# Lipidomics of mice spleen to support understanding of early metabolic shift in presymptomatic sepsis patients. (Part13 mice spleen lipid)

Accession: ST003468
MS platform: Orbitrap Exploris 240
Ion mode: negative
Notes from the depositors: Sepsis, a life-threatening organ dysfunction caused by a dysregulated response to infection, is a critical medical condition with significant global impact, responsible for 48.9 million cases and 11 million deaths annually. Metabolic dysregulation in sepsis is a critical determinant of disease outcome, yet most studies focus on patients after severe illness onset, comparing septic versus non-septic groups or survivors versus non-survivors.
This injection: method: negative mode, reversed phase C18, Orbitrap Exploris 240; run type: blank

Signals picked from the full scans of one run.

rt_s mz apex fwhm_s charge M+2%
9 223.899 2.4e4 10 - -
9 503.862 2.8e4 20 - -
11 670.781 2.3e4 9 - -
12 790.720 2.8e4 9 - -
14 652.104 2.3e4 9 - -
15 473.852 2.3e4 31 - -
15 482.811 3.7e4 3 - -
15 272.959 2.2e4 13 - -
17 337.877 2.6e4 22 - -
17 638.770 4.1e4 17 - -
19 722.732 2.7e4 22 - -
19 778.747 2.5e4 9 - -
19 952.236 2.3e4 20 - -
19 830.762 3.0e4 19 - -
20 253.960 2.6e4 5 - -
22 725.123 2.6e4 4 - -
22 452.845 2.5e4 15 - -
22 281.950 2.3e4 8 - -
23 319.889 2.5e4 16 - -
23 466.816 2.5e4 4 - -
25 703.747 2.6e4 7 - -
26 652.105 2.3e4 6 - -
26 280.905 2.3e4 8 - -
27 220.986 2.5e4 9 - -
28 774.746 2.6e4 7 - -
28 534.804 2.3e4 12 - -
29 603.810 2.2e4 5 - -
30 749.745 2.3e4 4 - -
30 514.164 2.3e4 9 - -
30 241.883 2.3e4 6 - -
30 656.160 2.2e4 22 - -
30 748.743 2.8e4 4 - -
30 712.771 2.5e4 3 - -
30 951.234 2.5e4 3 - -
31 371.840 2.6e4 6 - -
32 361.889 4.7e4 2 - -
32 280.774 4.2e4 5 - -
32 344.885 4.0e4 3 - -
32 463.853 2.8e4 11 - -
33 227.494 3.7e4 27 - -
33 457.879 3.0e4 15 - -
33 508.122 2.5e4 7 - -
34 287.002 3.0e4 3 - -
34 226.851 2.6e4 3 - -
34 401.925 5.3e4 3 - -
34 436.877 4.4e4 9 - -
34 299.919 4.0e4 5 - -
34 201.822 4.0e4 41 - -
34 642.837 3.9e4 3 - -
34 772.799 3.9e4 4 - -
34 710.824 3.9e4 3 - -
34 605.845 3.5e4 3 - -
34 711.836 3.3e4 3 - -
34 599.870 2.6e4 4 - -
34 531.884 2.5e4 4 - -
35 430.928 5.5e4 3 - -
35 566.903 5.4e4 3 - -
35 498.916 5.3e4 3 - -
35 537.900 5.2e4 3 - -
35 734.828 5.2e4 3 - -
35 322.904 4.8e4 4 - -
35 308.916 4.7e4 3 - -
35 439.888 4.6e4 5 - -
35 435.893 4.5e4 3 - -
35 776.813 4.5e4 3 - -
35 458.880 4.1e4 3 - -
35 802.817 4.1e4 3 - -
35 724.809 3.9e4 4 - -
35 984.789 3.8e4 3 - -
35 916.799 3.8e4 3 - -
35 390.891 3.6e4 3 - -
35 334.897 3.2e4 3 - -
35 376.904 3.0e4 3 - -
35 864.788 2.7e4 3 - -
35 778.813 2.4e4 3 - -
35 704.812 2.4e4 4 - -
36 504.864 5.4e4 4 - -
36 792.797 4.7e4 3 - -
36 462.879 3.9e4 5 - -
36 404.882 3.9e4 4 - -
36 240.929 3.9e4 4 - -
36 507.876 3.6e4 4 - -
36 696.861 2.9e4 5 - -
36 922.757 2.5e4 4 - -
36 592.837 4.7e4 9 - -
36 628.873 4.2e4 4 - -
36 728.812 4.0e4 7 - -
36 212.882 3.3e4 18 - -
36 796.798 3.1e4 6 - -
36 910.783 2.9e4 5 - -
36 770.800 2.7e4 5 - -
36 786.777 2.5e4 5 - -
36 702.810 2.4e4 7 - -
37 312.981 4.7e4 3 - -
37 220.986 4.3e4 6 - -
37 560.886 4.0e4 6 - -
37 261.914 3.8e4 5 - -
37 396.891 3.2e4 5 - -
37 650.804 2.9e4 5 - -
38 424.911 4.9e4 11 - -
38 248.981 4.3e4 5 - -
38 300.902 4.0e4 10 - -
38 492.899 3.9e4 11 - -
38 774.809 3.8e4 7 - -
38 842.796 3.6e4 8 - -
38 566.836 3.5e4 7 - -
38 452.862 3.3e4 5 - -
38 427.858 3.3e4 20 - -
38 327.015 3.2e4 3 - -
38 634.823 3.1e4 8 - -
38 219.990 3.0e4 3 - -
38 301.913 3.0e4 3 - -
38 247.984 2.7e4 3 - -
38 718.793 2.7e4 5 - -
38 527.847 2.5e4 7 - -
38 690.844 2.6e4 7 - -
39 405.925 5.3e4 3 - -
39 339.956 3.7e4 4 - -
39 225.025 3.6e4 13 - -
39 625.803 3.0e4 7 - -
39 656.159 2.4e4 9 - -
39 415.953 2.3e4 4 - -
40 433.006 5.4e4 3 - -
40 299.026 4.9e4 5 - -
40 291.902 4.3e4 3 - -
40 385.961 4.2e4 3 - -
40 377.929 3.6e4 3 - -
40 283.007 2.8e4 3 - -
40 589.817 2.6e4 9 - -
40 241.144 2.3e4 6 - -
40 578.086 2.6e4 5 - -
40 501.859 2.5e4 10 - -
40 521.829 2.4e4 5 - -
40 297.878 2.3e4 5 - -
41 628.807 2.6e4 15 - -
41 224.803 2.3e4 20 - -
42 279.895 4.0e4 20 - -
42 644.788 3.6e4 54 - -
42 391.872 2.9e4 23 - -
42 248.849 4.9e4 7 - -
42 283.191 4.5e4 7 - -
42 505.802 2.8e4 5 - -
42 522.195 2.5e4 4 - -
42 272.959 2.5e4 7 - -
42 284.950 2.3e4 7 - -
43 461.019 5.4e4 4 - -
43 507.025 4.2e4 3 - -
43 227.129 3.5e4 5 - -
44 439.922 4.7e4 4 - -
44 441.920 4.4e4 3 - -
44 451.949 3.2e4 4 - -
44 459.980 2.4e4 4 - -
44 250.847 3.0e4 29 - -
45 371.041 5.4e4 4 - -
45 520.832 4.7e4 22 - -
45 441.940 4.5e4 4 - -
45 313.856 4.3e4 20 - -
45 405.011 4.1e4 3 - -
45 459.859 3.8e4 15 - -
45 453.842 3.2e4 13 - -
45 603.810 2.9e4 22 - -
45 285.207 2.5e4 10 - -
45 307.908 2.3e4 11 - -
45 289.938 4.9e4 9 - -
45 253.960 2.4e4 14 - -
46 279.857 3.7e4 7 - -
46 312.857 3.3e4 7 - -
47 553.963 5.2e4 3 - -
47 276.896 2.4e4 9 - -
47 666.059 2.4e4 18 - -
48 454.017 5.2e4 3 - -
48 220.147 5.2e4 3 - -
48 456.014 4.4e4 3 - -
48 246.852 4.3e4 18 - -
48 491.121 4.2e4 3 - -
48 431.184 3.9e4 3 - -
48 313.238 2.9e4 7 - -
48 298.156 2.7e4 3 - -
48 223.899 2.6e4 17 - -
48 257.176 4.7e4 3 - -
48 513.941 4.0e4 3 - -
48 239.129 3.5e4 3 - -
48 330.877 2.4e4 13 - -
49 523.969 5.1e4 3 - -
49 581.044 3.2e4 3 - -
49 878.215 3.1e4 4 - -
49 320.849 2.9e4 5 - -
49 411.927 4.3e4 3 - -
49 515.938 3.7e4 4 - -
49 535.038 3.5e4 5 - -
49 419.958 3.3e4 4 - -
49 239.067 2.9e4 4 - -
50 306.909 2.4e4 12 - -
51 638.765 2.8e4 7 - -
51 233.915 2.4e4 13 - -
51 275.906 2.8e4 17 - -
52 258.952 3.2e4 15 - -
52 212.929 2.5e4 17 - -
53 473.054 5.5e4 3 - -
53 456.006 4.7e4 4 - -
53 271.192 4.5e4 4 - -
53 499.952 4.4e4 3 - -
53 460.950 4.2e4 3 - -
53 401.052 4.1e4 3 - -
53 278.908 3.8e4 21 - -
53 479.030 3.7e4 3 - -
53 435.949 3.5e4 4 - -
53 323.997 3.2e4 14 - -
53 256.946 2.8e4 13 - -
53 515.959 4.7e4 3 - -
53 353.200 4.6e4 7 - -
53 204.957 4.2e4 25 - -
53 229.882 2.3e4 7 - -
54 732.176 2.7e4 8 - -
54 690.780 2.5e4 9 - -
54 566.775 2.4e4 4 - -
55 508.816 4.7e4 17 - -
55 440.829 4.1e4 42 - -
55 588.819 3.3e4 42 - -
55 318.852 3.2e4 58 - -
55 505.996 3.9e4 7 - -
55 548.853 2.9e4 13 - -
55 336.931 2.7e4 35 - -
56 516.025 4.0e4 6 - -
56 560.819 3.4e4 30 - -
56 590.835 2.5e4 7 - -
56 799.141 2.5e4 20 - -
57 225.002 2.3e4 13 - -
57 576.802 4.3e4 9 - -
57 473.852 3.5e4 20 - -
57 589.956 3.1e4 3 - -
57 320.849 2.6e4 50 - -
57 299.026 2.3e4 13 - -
58 638.772 3.3e4 8 - -
58 216.781 3.1e4 10 - -
58 660.762 2.8e4 5 - -
58 346.881 2.6e4 9 - -
59 324.882 3.4e4 6 - -
60 224.028 3.7e4 16 - -
60 441.938 3.6e4 4 - -
60 257.958 3.4e4 5 - -
60 328.753 3.2e4 13 - -
61 450.844 5.0e4 69 - -
61 548.853 3.1e4 3 - -
61 307.897 2.8e4 13 - -
61 258.959 2.3e4 15 - -
61 585.981 3.0e4 17 - -
61 278.828 2.7e4 17 - -
61 462.116 2.3e4 9 - -
62 774.743 2.7e4 16 - -
63 389.891 2.6e4 21 - -
63 465.247 2.5e4 8 - -
63 452.844 4.0e4 50 - -
63 687.774 3.3e4 46 - -
63 680.755 2.7e4 8 - -
63 622.790 2.5e4 11 - -
64 257.955 4.6e4 21 - -
64 530.024 3.8e4 4 - -
64 582.003 3.7e4 3 - -
64 410.898 3.2e4 72 - -
64 799.142 3.1e4 7 - -
64 499.907 2.9e4 7 - -
64 451.862 2.9e4 13 - -
64 379.936 2.5e4 9 - -
64 238.874 2.5e4 45 - -
64 227.492 2.3e4 18 - -
65 547.938 4.6e4 4 - -
65 326.755 4.4e4 42 - -
65 549.936 4.3e4 3 - -
65 600.007 3.3e4 5 - -
65 514.833 3.1e4 29 - -
65 497.910 2.8e4 4 - -
65 275.906 2.8e4 19 - -
65 706.758 4.5e4 12 - -
65 616.839 3.6e4 28 - -
65 573.971 3.6e4 3 - -
65 373.045 3.6e4 11 - -
65 460.875 3.5e4 102 - -
65 203.060 2.8e4 6 - -
65 592.776 2.6e4 10 - -
66 580.015 3.2e4 3 - -
66 561.090 2.8e4 3 - -
66 361.889 2.6e4 36 - -
67 462.818 2.5e4 9 - -
67 248.960 2.3e4 17 - -
67 446.905 2.7e4 25 - -
68 216.781 3.0e4 35 - -
68 306.919 2.6e4 23 - -
69 722.733 2.3e4 15 - -
69 656.160 2.5e4 6 - -
69 526.314 2.3e4 3 - -
70 306.909 2.8e4 19 - -
70 281.854 2.3e4 15 - -
71 324.942 2.8e4 41 - -
71 307.856 2.7e4 13 - -
71 551.051 5.1e4 3 - -
72 384.875 2.2e4 10 - -
73 580.015 3.9e4 3 - -
73 590.044 3.2e4 5 - -
73 590.834 2.7e4 11 - -
73 561.090 2.6e4 3 - -
73 232.859 2.6e4 7 - -
73 652.105 2.4e4 19 - -
74 276.896 2.4e4 24 - -
74 437.814 2.3e4 10 - -
75 211.831 2.6e4 36 - -
77 684.827 2.3e4 10 - -
77 656.160 2.5e4 8 - -
77 241.883 2.4e4 13 - -
79 381.859 2.5e4 10 - -
79 580.803 2.4e4 9 - -
79 548.852 2.4e4 17 - -
80 274.960 5.1e4 73 - -
80 214.783 3.8e4 22 - -
80 522.991 3.0e4 5 - -
80 299.259 2.7e4 6 - -
81 595.122 4.0e4 30 - -
81 635.760 3.3e4 37 - -
81 680.754 2.6e4 5 - -
81 456.132 2.5e4 17 - -
82 486.882 4.9e4 78 - -
83 258.959 2.3e4 23 - -
83 571.928 5.1e4 4 - -
83 212.911 4.3e4 41 - -
83 359.973 4.2e4 26 - -
83 573.926 4.1e4 7 - -
83 591.985 3.9e4 3 - -
83 493.111 2.6e4 19 - -
84 583.955 5.3e4 7 - -
84 323.900 3.8e4 10 - -
84 394.891 3.6e4 9 - -
84 280.941 3.5e4 106 - -
84 438.864 3.0e4 5 - -
84 384.161 2.5e4 40 - -
85 638.770 4.6e4 10 - -
85 308.936 4.0e4 16 - -
85 447.064 3.8e4 5 - -
85 247.840 3.2e4 11 - -
85 227.494 3.1e4 9 - -
85 306.909 2.7e4 9 - -
85 392.888 2.3e4 11 - -
85 368.889 2.3e4 28 - -
85 621.092 5.1e4 3 - -
85 619.015 5.0e4 3 - -
85 647.989 5.0e4 3 - -
85 583.985 4.8e4 3 - -
85 595.015 4.2e4 3 - -
85 222.028 3.9e4 6 - -
85 513.369 3.6e4 5 - -
85 336.931 3.1e4 67 - -
85 373.953 2.4e4 50 - -
85 221.850 2.3e4 31 - -
85 951.233 2.3e4 10 - -
86 250.980 3.2e4 64 - -
86 210.943 2.5e4 17 - -
87 878.216 3.6e4 69 - -
87 220.986 2.8e4 65 - -
88 648.790 3.0e4 11 - -
88 654.033 2.6e4 3 - -
88 272.959 2.3e4 15 - -
88 666.060 2.3e4 9 - -
89 879.214 3.2e4 34 - -
89 650.791 3.1e4 14 - -
89 324.757 3.0e4 23 - -
89 233.915 2.8e4 31 - -
89 656.159 2.7e4 12 - -
89 548.852 2.4e4 5 - -
90 484.331 2.8e4 3 - -
91 744.047 2.3e4 19 - -
91 453.859 2.7e4 13 - -
91 522.847 2.5e4 23 - -
92 635.108 2.5e4 3 - -
93 551.799 4.0e4 61 - -
93 381.859 2.9e4 30 - -
93 344.885 2.7e4 20 - -
94 687.774 3.3e4 31 - -
94 671.267 3.1e4 5 - -
94 299.905 2.4e4 5 - -
95 799.141 2.8e4 33 - -
95 710.050 2.6e4 7 - -
95 238.858 2.5e4 11 - -
95 774.744 2.4e4 12 - -
95 265.887 2.6e4 57 - -
96 952.235 2.5e4 3 - -
97 749.744 3.1e4 7 - -
97 246.965 4.0e4 22 - -
98 507.801 2.3e4 13 - -
98 681.096 5.5e4 5 - -
98 700.021 5.4e4 9 - -
98 313.054 5.3e4 128 - -
98 702.019 4.4e4 5 1 -
98 437.814 2.5e4 19 - -
99 701.022 4.5e4 3 - -
99 682.096 3.9e4 7 1 -
99 223.899 2.9e4 35 - -
100 328.881 3.8e4 73 - -
100 616.840 3.3e4 10 - -
100 818.065 2.4e4 6 - -
100 254.924 2.4e4 5 - -
100 734.018 2.3e4 18 - -
